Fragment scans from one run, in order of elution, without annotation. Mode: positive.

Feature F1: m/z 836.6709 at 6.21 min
120.0803,999  129.1008,694  136.0746,260  159.0898,479  234.1246,252  237.1240,245  260.1407,245  261.1331,284  477.1962,278  816.4238,216

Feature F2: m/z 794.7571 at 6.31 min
104.0547,273  120.0796,999  129.1002,425  136.0744,259  201.1240,261  215.1358,268  288.1046,294  342.1313,303  344.0973,251  433.2049,268

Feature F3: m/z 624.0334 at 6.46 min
393.9701,23  415.9721,27  455.9873,30  475.9937,33  477.9884,57  540.0037,122  541.0073,23  558.0136,42  622.0286,999  624.0331,31

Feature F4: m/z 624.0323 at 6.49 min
331.9538,21  393.9698,23  455.9861,23  475.9909,22  477.9892,65  540.0048,128  558.0160,38  622.0290,999  624.0324,24

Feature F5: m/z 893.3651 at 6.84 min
129.1015,999  136.0755,435  159.0903,401  169.1033,286  199.1781,312  226.1161,246  234.1228,271  327.1643,308  332.1265,254  341.1492,276

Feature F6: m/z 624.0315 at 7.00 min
393.9702,36  455.9845,22  475.9923,27  477.9891,47  540.0039,117  558.0169,51  622.0286,999  624.0317,24

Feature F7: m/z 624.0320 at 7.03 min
393.9710,37  455.9853,25  475.9951,26  477.9873,60  540.0061,135  541.0083,20  558.0176,46  622.0281,999  624.0325,23

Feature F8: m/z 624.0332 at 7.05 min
393.9693,28  413.9758,23  455.9874,31  475.9927,22  477.9886,59  540.0056,105  541.0060,20  558.0145,44  622.0285,999  624.0317,30

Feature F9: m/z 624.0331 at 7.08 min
393.9716,34  413.9750,22  415.9727,25  455.9871,35  475.9941,35  477.9893,69  540.0060,142  558.0167,47  622.0284,999  624.0323,29

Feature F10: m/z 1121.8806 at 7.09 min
120.0791,717  136.0739,335  216.0986,306  227.1044,301  229.0820,385  244.0929,999  246.1103,365  357.1388,432  357.1747,368  470.2162,323

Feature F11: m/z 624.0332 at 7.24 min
393.9703,27  413.9773,29  455.9870,35  475.9920,28  477.9876,57  540.0050,131  541.0098,26  558.0157,43  622.0278,999  624.0322,30

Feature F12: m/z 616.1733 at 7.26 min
195.0764,98  236.1744,101  305.9032,97  457.4820,92  482.8976,108  519.9105,98  556.1760,104  557.1660,637  558.1622,228  616.1721,999

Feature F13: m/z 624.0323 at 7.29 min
393.9695,26  415.9733,27  455.9868,25  475.9933,28  477.9898,46  540.0059,143  558.0148,43  622.0281,999  624.0317,27

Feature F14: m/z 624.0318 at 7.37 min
393.9711,39  413.9780,21  415.9729,22  455.9857,29  475.9926,39  477.9878,55  540.0043,139  558.0143,40  622.0284,999  624.0312,25

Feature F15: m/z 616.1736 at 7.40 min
359.2146,132  421.4021,118  455.9933,124  479.8062,117  498.1480,125  514.9387,125  557.1641,522  558.1599,165  614.1793,161  616.1740,999

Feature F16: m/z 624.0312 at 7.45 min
393.9715,28  413.9776,22  455.9852,24  475.9946,32  477.9876,54  540.0062,107  558.0149,29  622.0294,999  624.0329,22

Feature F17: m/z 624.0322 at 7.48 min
393.9710,25  415.9721,23  455.9884,24  475.9932,43  477.9888,66  540.0054,133  541.0110,27  558.0142,57  622.0287,999  624.0312,26

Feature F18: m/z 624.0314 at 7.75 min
393.9704,32  413.9763,27  455.9865,32  475.9927,26  477.9897,62  540.0048,145  541.0071,28  558.0162,52  622.0284,999  624.0345,34

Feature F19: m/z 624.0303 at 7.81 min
393.9694,33  415.9716,21  455.9865,24  475.9932,30  477.9881,44  540.0038,131  541.0076,21  558.0143,36  622.0280,999  624.0316,29

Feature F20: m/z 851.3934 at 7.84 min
120.0773,258  129.1019,342  136.0735,390  173.1238,233  216.1329,225  325.1286,258  437.1928,999  438.1993,428  439.1926,250  729.3821,227

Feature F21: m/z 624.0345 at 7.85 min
393.9723,26  413.9745,22  455.9886,21  475.9926,31  477.9886,50  540.0043,158  558.0138,45  622.0289,999  624.0336,27

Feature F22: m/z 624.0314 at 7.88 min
331.9554,26  393.9701,29  455.9863,36  475.9944,32  477.9877,51  540.0067,126  558.0170,48  622.0292,999  624.0314,25

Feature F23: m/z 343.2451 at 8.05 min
118.9769,62  130.0787,55  221.9769,57  238.9692,60  249.9055,64  250.9039,58  261.0770,56  295.1923,60  317.8848,59  343.2430,999

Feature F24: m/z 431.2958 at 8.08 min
181.9891,23  188.9190,34  256.8782,21  269.8839,19  281.0712,20  326.0373,22  408.1933,24  409.7590,21  429.2419,20  431.2962,999

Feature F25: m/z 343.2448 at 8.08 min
114.0278,72  184.2001,58  186.2232,64  198.9118,64  231.9334,78  234.9345,70  280.9344,66  295.1910,77  341.2372,83  343.2463,999

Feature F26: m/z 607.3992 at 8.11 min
156.0887,12  175.0939,12  262.9550,12  353.6843,14  429.2707,14  469.7851,13  474.1823,16  497.3493,13  511.9550,13  607.3994,999

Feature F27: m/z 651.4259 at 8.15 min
137.0822,21  164.0167,25  177.1646,22  257.0791,21  370.9168,21  545.7963,21  571.6157,21  591.3004,25  622.0301,23  651.4279,999

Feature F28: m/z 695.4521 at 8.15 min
157.0923,34  200.1487,35  424.2958,39  435.9471,34  481.0455,42  531.1249,35  531.8865,42  545.8428,35  622.0527,47  695.4550,999

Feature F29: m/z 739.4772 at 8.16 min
120.0787,94  129.1080,72  271.1571,50  275.1039,52  443.2621,52  546.2195,51  622.0132,70  656.3400,52  737.6936,50  739.4766,999

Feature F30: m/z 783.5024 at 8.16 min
129.0998,117  136.0716,144  219.1305,93  353.1941,97  412.2119,131  427.1949,104  452.7145,92  598.3091,95  607.3243,91  783.5036,999

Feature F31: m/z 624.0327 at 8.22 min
393.9695,40  413.9752,23  455.9863,23  475.9944,31  477.9891,58  540.0056,128  558.0159,36  622.0292,999  624.0305,26

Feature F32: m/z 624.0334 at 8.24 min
393.9695,35  413.9758,22  455.9878,43  475.9903,30  477.9875,55  540.0051,127  558.0155,48  622.0287,999  624.0328,30

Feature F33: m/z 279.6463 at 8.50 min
104.1062,498  112.9915,272  125.0002,211  136.9309,447  154.9424,179  162.9455,634  180.9554,391  184.0728,999  192.9547,223  210.9693,209

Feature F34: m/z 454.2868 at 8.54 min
239.2384,143  257.2470,208  258.2540,148  311.8320,131  313.2743,879  314.2707,351  315.2786,163  451.7749,173  452.2722,171  454.2846,999

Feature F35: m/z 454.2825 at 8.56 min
104.1035,79  107.0770,81  233.0682,122  313.2709,351  319.7041,81  329.0017,85  400.8683,85  451.2736,110  452.2913,88  454.2796,999

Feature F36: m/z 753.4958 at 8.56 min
120.0800,47  129.1009,20  159.0917,26  209.1162,20  287.2103,18  288.1062,25  302.9381,19  487.2727,20  562.9652,20  753.4938,999

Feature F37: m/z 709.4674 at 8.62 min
170.0586,15  207.9953,13  233.0957,16  400.2191,13  406.0772,15  598.4656,14  662.3980,13  666.6235,13  706.8029,13  709.4702,999

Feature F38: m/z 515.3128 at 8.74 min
104.1067,349  105.1102,53  109.0986,42  146.9809,198  313.2733,275  314.2797,64  459.2461,999  460.2510,131  478.3290,57  515.3068,59

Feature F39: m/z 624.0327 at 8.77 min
393.9700,28  413.9753,20  455.9900,30  475.9939,26  477.9897,49  540.0067,137  558.0153,38  622.0294,999  624.0340,25

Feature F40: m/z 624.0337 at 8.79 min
351.9568,21  393.9707,36  413.9780,24  455.9875,32  475.9940,44  477.9897,57  540.0052,144  558.0154,55  622.0291,999  624.0331,32

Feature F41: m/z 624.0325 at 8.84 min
393.9698,38  415.9729,22  455.9888,26  475.9953,41  477.9885,63  540.0051,126  541.0069,26  558.0146,46  622.0290,999  624.0356,31

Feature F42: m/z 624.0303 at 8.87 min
331.9564,26  393.9708,32  413.9772,29  455.9883,27  475.9934,28  477.9888,64  540.0054,137  558.0182,46  622.0284,999  624.0314,31

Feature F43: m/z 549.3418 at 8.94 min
135.0001,160  225.1610,156  290.8883,135  314.1418,139  318.9930,152  468.2553,181  509.3469,156  514.5704,137  547.3757,679  549.3365,999

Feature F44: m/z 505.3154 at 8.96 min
119.0854,66  133.0900,125  194.9990,71  226.1028,75  412.3376,72  425.2192,66  439.3036,68  502.2995,212  503.3555,320  505.3148,999

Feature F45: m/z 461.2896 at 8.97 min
177.1145,145  320.9225,132  363.9004,145  373.0229,136  399.3042,140  423.8581,150  458.2830,293  458.7755,212  459.3280,442  461.2899,999

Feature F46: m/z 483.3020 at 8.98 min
167.1000,72  173.0197,70  193.1165,72  308.2946,79  313.2733,206  340.2878,96  384.9945,79  480.2905,88  480.7946,154  483.3013,999

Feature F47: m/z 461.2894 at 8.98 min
102.0667,84  218.0949,76  281.8994,80  312.2646,81  339.2222,78  392.3038,84  458.7821,106  459.2812,117  459.3217,410  461.2857,999

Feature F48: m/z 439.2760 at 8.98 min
102.0687,96  109.1008,96  266.2852,145  278.6940,94  295.1960,105  317.1792,116  321.9965,95  414.7577,94  436.7574,154  439.2747,999

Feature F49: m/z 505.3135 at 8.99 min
133.0807,90  341.2388,79  347.8475,130  415.2273,78  430.9673,82  484.3251,74  502.3172,89  502.8094,161  503.3552,224  505.3148,999

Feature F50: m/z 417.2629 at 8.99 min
111.0656,278  149.0147,266  225.9292,274  260.7588,281  277.0916,278  288.8770,329  371.0074,270  414.7532,305  415.3002,642  417.2634,999

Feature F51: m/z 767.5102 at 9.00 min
129.1061,16  133.0890,15  170.0274,14  240.1348,15  412.2039,14  454.2997,14  511.2843,17  547.3784,14  696.9564,15  767.5112,999

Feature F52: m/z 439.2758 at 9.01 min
102.9472,119  118.9747,129  304.6864,114  314.9323,111  337.6672,124  379.9307,131  414.7777,135  434.8512,126  436.7742,197  439.2744,999

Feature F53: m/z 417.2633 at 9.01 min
173.8951,139  215.0605,129  295.0952,133  295.1931,176  353.9426,142  359.9964,129  414.2553,133  414.7575,183  415.3004,361  417.2606,999

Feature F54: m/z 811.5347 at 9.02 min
129.1009,39  130.0696,26  184.0698,56  304.1309,22  313.2639,23  466.6544,21  478.2821,22  568.9875,22  649.2772,23  811.5349,999

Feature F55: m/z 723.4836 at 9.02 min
133.0853,11  180.0745,10  184.0739,10  244.1314,11  520.3286,11  573.2919,11  591.2376,11  604.0869,10  622.0244,14  723.4830,999

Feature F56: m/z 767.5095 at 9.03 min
132.0770,12  133.1105,12  216.1740,13  484.4476,13  562.8141,15  609.6811,14  651.3937,12  696.7645,14  706.9403,16  767.5099,999

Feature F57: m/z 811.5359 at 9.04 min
129.1013,39  157.1323,55  184.0724,44  272.1708,36  367.3135,34  497.9221,33  608.6790,36  622.0276,40  802.1122,34  811.5377,999

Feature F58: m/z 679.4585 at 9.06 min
381.2236,5  482.3779,5  529.2096,6  568.4513,6  622.0281,10  679.4587,999

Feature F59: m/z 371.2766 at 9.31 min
183.0486,108  207.0521,105  229.9235,191  246.9695,125  247.9808,119  252.9310,125  271.9330,177  306.9698,108  335.9471,117  371.2751,999

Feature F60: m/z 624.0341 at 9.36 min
331.9534,22  393.9698,45  413.9765,21  455.9855,21  475.9927,36  477.9882,47  540.0069,122  558.0160,37  622.0291,999  624.0304,22

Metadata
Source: Mus musculus
Instrument: maXis
Preparation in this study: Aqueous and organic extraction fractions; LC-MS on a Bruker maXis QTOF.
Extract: aqueous
Project: Mouse dataset
